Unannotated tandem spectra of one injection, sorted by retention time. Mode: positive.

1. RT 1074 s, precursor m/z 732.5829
124.9996 : 3; 168.0785 : 5; 184.0730 : 100; 185.0768 : 5; 236.1488 : 10; 474.3787 : 9; 475.3827 : 3; 494.3484 : 4; 730.5721 : 3; 732.5785 : 27

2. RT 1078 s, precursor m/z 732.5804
86.0962 : 3; 168.0787 : 4; 184.0728 : 100; 185.0753 : 5; 236.1496 : 4; 446.3472 : 3; 474.3779 : 4; 494.3465 : 3; 730.5754 : 3; 732.5804 : 17

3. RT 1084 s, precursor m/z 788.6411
86.0968 : 3; 104.1069 : 12; 124.9996 : 3; 132.1018 : 3; 184.0729 : 100; 185.0761 : 5; 786.6129 : 5; 788.6397 : 12

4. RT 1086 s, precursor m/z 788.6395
86.0964 : 3; 104.1068 : 15; 124.9996 : 3; 132.1016 : 4; 184.0726 : 100; 185.0761 : 4; 786.6107 : 4; 788.6385 : 14

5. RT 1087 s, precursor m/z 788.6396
86.0961 : 3; 104.1068 : 15; 124.9995 : 3; 132.1018 : 4; 184.0728 : 100; 185.0757 : 4; 786.6130 : 5; 788.6398 : 15

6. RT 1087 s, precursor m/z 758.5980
104.1072 : 12; 132.1018 : 4; 184.0729 : 100; 185.0758 : 4; 236.1488 : 11; 456.3686 : 3; 474.3784 : 16; 475.3818 : 4; 520.3616 : 7; 758.5942 : 30

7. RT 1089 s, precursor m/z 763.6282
86.0965 : 3; 104.1070 : 12; 132.1017 : 4; 184.0728 : 100; 185.0760 : 6; 236.1489 : 3; 759.5967 : 7; 760.6108 : 10; 761.6208 : 5; 763.6282 : 7

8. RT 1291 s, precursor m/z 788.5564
86.0961 : 6; 124.9997 : 3; 146.9811 : 14; 184.0727 : 100; 185.0756 : 6; 786.6016 : 5; 788.5560 : 20

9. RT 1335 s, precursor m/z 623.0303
331.9534 : 21; 393.9696 : 45; 413.9770 : 28; 415.9723 : 19; 455.9867 : 30; 475.9933 : 32; 477.9889 : 50; 540.0068 : 87; 558.0184 : 39; 623.0327 : 100

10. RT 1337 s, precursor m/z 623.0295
331.9549 : 19; 393.9704 : 28; 413.9759 : 20; 415.9739 : 17; 455.9889 : 22; 475.9949 : 36; 477.9911 : 35; 540.0069 : 87; 558.0172 : 37; 623.0334 : 100

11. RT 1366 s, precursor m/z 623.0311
331.9532 : 20; 393.9710 : 27; 413.9759 : 18; 415.9729 : 15; 455.9882 : 17; 475.9947 : 24; 477.9901 : 36; 540.0062 : 80; 558.0175 : 23; 623.0320 : 100

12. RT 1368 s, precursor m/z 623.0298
331.9539 : 17; 393.9706 : 36; 413.9770 : 17; 415.9738 : 13; 455.9875 : 28; 475.9945 : 23; 477.9903 : 38; 540.0064 : 80; 558.0187 : 33; 623.0328 : 100

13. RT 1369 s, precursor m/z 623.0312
331.9533 : 21; 351.9598 : 15; 393.9714 : 32; 413.9770 : 18; 455.9880 : 23; 475.9936 : 31; 477.9906 : 42; 540.0067 : 76; 558.0165 : 31; 623.0331 : 100

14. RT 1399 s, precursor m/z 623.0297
331.9539 : 22; 393.9702 : 38; 413.9771 : 19; 415.9737 : 19; 455.9880 : 29; 475.9939 : 31; 477.9900 : 34; 540.0062 : 88; 558.0181 : 33; 623.0323 : 100

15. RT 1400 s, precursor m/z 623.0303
331.9541 : 23; 351.9616 : 16; 393.9709 : 38; 413.9773 : 33; 455.9877 : 28; 475.9938 : 35; 477.9893 : 47; 540.0078 : 100; 558.0178 : 33; 623.0325 : 96

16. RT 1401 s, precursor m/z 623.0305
331.9534 : 23; 393.9704 : 36; 413.9768 : 19; 415.9723 : 19; 455.9894 : 20; 475.9937 : 35; 477.9891 : 43; 540.0060 : 91; 558.0174 : 31; 623.0324 : 100

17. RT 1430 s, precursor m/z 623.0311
331.9525 : 16; 393.9709 : 27; 413.9773 : 18; 415.9724 : 24; 455.9859 : 31; 475.9956 : 28; 477.9890 : 37; 540.0062 : 82; 558.0170 : 30; 623.0322 : 100

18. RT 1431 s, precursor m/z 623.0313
331.9525 : 26; 393.9694 : 41; 413.9765 : 27; 415.9735 : 19; 455.9875 : 29; 475.9928 : 34; 477.9896 : 39; 540.0063 : 88; 558.0166 : 41; 623.0327 : 100

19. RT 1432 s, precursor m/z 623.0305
331.9525 : 26; 351.9591 : 18; 393.9701 : 36; 413.9778 : 23; 455.9868 : 29; 475.9928 : 36; 477.9902 : 48; 540.0057 : 94; 558.0170 : 34; 623.0321 : 100

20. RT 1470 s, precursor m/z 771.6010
86.0966 : 3; 124.9994 : 4; 184.0728 : 100; 185.0762 : 13; 186.0773 : 3; 767.5779 : 10; 768.5829 : 9; 769.5881 : 2

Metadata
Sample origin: Stylissa (sponge)
Extract: dichloromethane-methanol (1:1)
Method: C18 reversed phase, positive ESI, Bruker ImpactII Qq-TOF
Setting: Guam
Material: frozen sponge tissue
Project: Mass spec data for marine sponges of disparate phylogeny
